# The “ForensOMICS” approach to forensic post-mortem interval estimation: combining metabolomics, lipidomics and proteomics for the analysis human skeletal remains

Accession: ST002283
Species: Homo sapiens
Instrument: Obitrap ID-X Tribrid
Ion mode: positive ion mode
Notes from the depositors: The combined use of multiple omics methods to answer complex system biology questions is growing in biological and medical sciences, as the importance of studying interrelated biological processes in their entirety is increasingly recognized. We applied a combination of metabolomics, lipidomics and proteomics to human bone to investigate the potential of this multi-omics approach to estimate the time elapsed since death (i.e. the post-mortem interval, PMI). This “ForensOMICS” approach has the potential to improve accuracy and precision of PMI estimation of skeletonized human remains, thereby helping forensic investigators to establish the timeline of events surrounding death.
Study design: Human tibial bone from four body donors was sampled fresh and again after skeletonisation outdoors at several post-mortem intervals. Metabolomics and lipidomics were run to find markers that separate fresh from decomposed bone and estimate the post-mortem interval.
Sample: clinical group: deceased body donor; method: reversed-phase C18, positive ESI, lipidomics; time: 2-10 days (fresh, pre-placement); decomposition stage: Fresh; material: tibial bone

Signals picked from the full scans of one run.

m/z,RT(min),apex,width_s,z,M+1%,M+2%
1128.683,1.98,9.4e5,4,1,74,25
478.323,1.98,6.1e5,5,1,37,-
524.362,1.98,3.0e5,5,-,-,-
568.735,1.98,3.0e5,13,3,51,-
546.373,1.99,3.6e5,8,2,90,-
353.270,2.00,5.4e5,8,1,25,-
755.495,2.00,5.3e5,6,-,-,-
371.164,2.00,3.7e5,6,-,-,-
918.600,2.00,3.6e5,4,-,-,-
434.349,2.00,3.2e5,6,-,-,-
418.354,2.01,6.2e5,7,1,28,-
878.604,2.01,4.1e5,6,-,-,-
502.851,2.01,2.9e5,6,-,-,-
629.389,2.02,8.0e5,5,-,-,-
879.612,2.02,5.5e5,18,-,-,-
711.469,2.02,4.9e5,7,1,28,-
388.286,2.02,4.4e5,8,1,30,-
874.574,2.02,3.7e5,6,-,-,-
689.457,2.02,3.6e5,8,2,88,-
1042.638,2.02,3.5e5,7,-,-,-
406.296,2.02,2.9e5,10,-,-,-
480.336,2.04,5.6e5,6,2,51,-
584.359,2.05,1.5e6,5,1,39,-
790.552,2.05,1.2e6,6,-,-,-
835.585,2.05,1.1e6,8,-,-,-
422.385,2.05,9.9e5,12,1,27,-
898.610,2.05,9.7e5,6,1,53,20
466.411,2.05,9.4e5,8,1,26,-
834.578,2.05,6.9e5,5,-,-,-
510.437,2.05,6.6e5,8,1,32,-
378.359,2.05,6.5e5,14,-,-,-
942.637,2.05,5.6e5,5,1,45,-
414.323,2.05,5.5e5,8,1,32,-
502.348,2.05,5.4e5,6,-,-,-
830.548,2.05,5.2e5,6,1,36,-
382.297,2.05,4.5e5,8,-,-,-
786.522,2.05,4.0e5,6,1,50,-
458.323,2.05,4.0e5,6,-,-,-
667.444,2.05,3.5e5,5,-,-,-
986.663,2.05,3.2e5,6,-,-,-
746.527,2.05,1.6e6,6,-,-,-
742.496,2.05,2.9e5,6,-,-,-
1081.802,2.05,2.8e5,11,-,-,-
388.213,2.06,2.9e5,5,-,-,-
540.333,2.08,7.6e5,5,1,35,-
854.584,2.09,1.4e6,6,1,47,-
636.480,2.09,2.8e5,6,-,-,-
616.460,2.10,9.6e5,13,1,17,-
857.599,2.10,8.7e5,3,1,42,-
528.410,2.10,8.6e5,3,1,22,-
572.435,2.10,8.2e5,6,1,22,-
440.359,2.10,7.7e5,8,1,21,18
628.464,2.10,6.5e5,4,-,-,-
496.307,2.10,6.4e5,3,1,41,-
592.420,2.10,6.4e5,3,-,-,-
607.459,2.10,5.5e5,3,2,65,-
747.568,2.10,5.2e5,6,1,30,-
948.720,2.10,5.0e5,5,-,-,-
836.590,2.10,5.0e5,14,-,-,-
607.430,2.10,4.9e5,3,-,-,-
901.625,2.10,4.9e5,8,2,81,-
992.746,2.10,4.7e5,7,-,-,-
1036.771,2.10,4.5e5,5,-,-,-
524.374,2.10,4.2e5,8,1,37,-
705.013,2.10,4.1e5,8,-,-,-
550.420,2.10,4.0e5,11,-,-,-
1124.824,2.10,3.9e5,11,1,94,-
576.411,2.10,3.9e5,5,-,-,-
620.438,2.10,3.6e5,8,-,-,-
358.260,2.10,3.6e5,5,-,-,-
549.063,2.10,3.6e5,3,-,-,-
636.981,2.10,3.5e5,3,-,-,-
480.390,2.10,3.5e5,3,-,-,-
717.522,2.10,3.5e5,3,-,-,-
554.463,2.10,3.4e5,4,-,-,-
536.351,2.10,3.4e5,3,-,-,-
1008.740,2.10,3.1e5,5,1,68,-
673.495,2.10,3.1e5,3,1,55,-
392.375,2.10,3.0e5,9,-,-,-
1169.854,2.10,3.0e5,8,-,-,-
788.610,2.10,2.9e5,3,-,-,-
468.309,2.11,1.1e6,6,1,27,-
1080.799,2.11,6.0e5,8,-,-,-
624.456,2.11,5.0e5,13,-,-,-
843.583,2.11,3.9e5,4,2,128,-
1052.766,2.11,3.5e5,6,-,-,-
497.425,2.11,3.2e5,5,-,-,-
1096.793,2.11,3.2e5,7,-,-,-
665.500,2.11,2.8e5,7,2,79,-
507.370,2.11,2.8e5,3,-,-,-
642.480,2.11,2.8e5,5,-,-,-
463.344,2.12,3.3e5,7,-,-,-
492.365,2.12,3.1e5,9,-,-,-
732.447,2.14,1.3e6,6,1,46,14
484.385,2.14,5.1e5,7,1,37,-
465.346,2.14,4.2e5,7,-,-,-
371.328,2.15,5.7e5,4,1,29,-
544.340,2.17,1.1e6,6,1,41,-
498.401,2.17,9.6e5,7,1,28,-
561.397,2.17,3.0e5,6,-,-,-
688.421,2.19,8.6e5,5,1,53,13
557.445,2.19,6.9e5,9,1,23,-
820.599,2.19,4.6e5,10,1,35,-
554.427,2.20,3.4e5,5,1,29,-
777.578,2.20,2.7e5,5,-,-,-
448.291,2.21,1.4e6,4,1,24,-
403.234,2.21,4.3e5,5,1,27,-
482.370,2.22,1.3e6,6,1,37,-
644.395,2.22,6.0e5,6,1,53,-
414.184,2.22,3.8e5,5,1,36,-
542.322,2.22,3.6e5,7,-,-,-
396.333,2.22,3.3e5,6,1,31,-
369.126,2.24,3.4e5,6,-,-,-
600.369,2.25,4.7e5,4,1,37,-
688.521,2.26,1.5e6,5,1,39,-
732.547,2.26,1.1e6,8,-,-,-
482.325,2.26,8.4e5,6,1,29,-
776.573,2.26,7.9e5,9,-,-,-
438.343,2.26,6.3e5,5,1,27,-
697.755,2.26,5.0e5,2,1,54,-
656.454,2.26,2.7e5,8,-,-,-
502.375,2.27,1.2e6,5,1,36,-
641.778,2.28,3.6e5,6,3,95,-
422.349,2.30,2.9e5,9,-,-,-
627.102,2.31,4.5e5,8,3,115,-
508.340,2.31,3.6e5,8,1,32,-
613.096,2.31,2.9e5,7,-,-,-
523.247,2.35,3.5e5,3,1,26,-
508.189,2.36,1.1e6,4,1,49,22
458.349,2.36,1.1e6,6,-,-,-
857.599,2.36,1.0e6,3,2,81,-
834.615,2.36,1.0e6,3,1,36,-
540.448,2.36,1.0e6,3,-,-,-
507.272,2.36,8.9e5,4,1,28,-
466.411,2.36,8.6e5,3,1,21,-
422.385,2.36,7.5e5,4,1,32,-
612.427,2.36,7.1e5,6,3,122,-
1036.772,2.36,7.0e5,3,1,70,-
463.132,2.36,6.9e5,5,1,24,26
901.626,2.36,6.5e5,3,2,106,-
931.636,2.36,6.2e5,2,2,74,-
879.612,2.36,6.1e5,3,2,132,-
510.437,2.36,5.8e5,3,-,-,-
672.490,2.36,5.6e5,3,-,-,-
1008.740,2.36,5.6e5,3,1,37,-
1168.850,2.36,5.0e5,3,1,63,-
1052.766,2.36,4.9e5,3,1,77,-
466.375,2.36,4.6e5,4,-,-,-
573.390,2.36,4.4e5,3,-,-,-
486.380,2.36,4.3e5,6,-,-,-
510.401,2.36,4.1e5,3,-,-,-
578.414,2.36,4.0e5,5,-,-,-
791.594,2.36,4.0e5,3,-,-,-
673.496,2.36,4.0e5,5,-,-,-
554.463,2.36,3.9e5,3,-,-,-
920.688,2.36,3.7e5,3,1,73,-
627.772,2.36,3.7e5,8,-,-,-
532.385,2.36,3.7e5,3,-,-,-
684.563,2.36,3.6e5,2,-,-,-
864.624,2.36,3.6e5,2,-,-,-
529.327,2.36,3.4e5,3,-,-,-
397.296,2.36,3.3e5,3,-,-,-
515.552,2.36,3.3e5,2,-,-,-
1140.819,2.36,3.2e5,7,1,76,-
953.649,2.36,3.0e5,8,2,119,-
908.652,2.36,3.0e5,5,-,-,-
686.471,2.36,2.8e5,5,1,60,-
445.121,2.36,2.8e5,6,-,-,-
793.566,2.36,2.8e5,3,-,-,-
496.384,2.37,1.5e6,7,1,26,-
814.075,2.37,1.5e6,3,2,58,-
623.955,2.37,1.3e6,5,1,12,-
553.726,2.37,1.2e6,7,3,72,-
980.622,2.37,1.2e6,2,1,59,-
583.076,2.37,1.2e6,3,3,131,-
770.550,2.37,1.1e6,3,-,-,-
527.435,2.37,1.1e6,5,1,21,-
400.343,2.37,1.0e6,4,1,25,-
597.752,2.37,9.9e5,5,3,68,-
628.500,2.37,9.7e5,3,-,-,-
887.610,2.37,9.6e5,3,2,133,-
496.421,2.37,8.8e5,5,-,-,-
506.361,2.37,8.7e5,5,-,-,-
909.623,2.37,8.6e5,3,2,92,-
584.474,2.37,8.1e5,3,1,34,-
646.469,2.37,7.6e5,3,-,-,-
992.746,2.37,7.5e5,3,-,-,-
628.464,2.37,6.9e5,3,1,56,-
878.641,2.37,6.9e5,3,-,-,-
948.719,2.37,6.6e5,3,1,57,-
860.667,2.37,6.6e5,3,1,65,-
1080.798,2.37,6.5e5,3,1,54,25
592.420,2.37,6.1e5,5,3,92,-
469.394,2.37,6.0e5,15,-,-,-
1002.605,2.37,6.0e5,2,-,-,-
1124.824,2.37,5.8e5,3,-,-,-
607.095,2.37,5.8e5,5,-,-,-
876.662,2.37,5.7e5,3,1,40,-
414.323,2.37,5.6e5,4,-,-,-
583.325,2.37,5.5e5,3,-,-,-
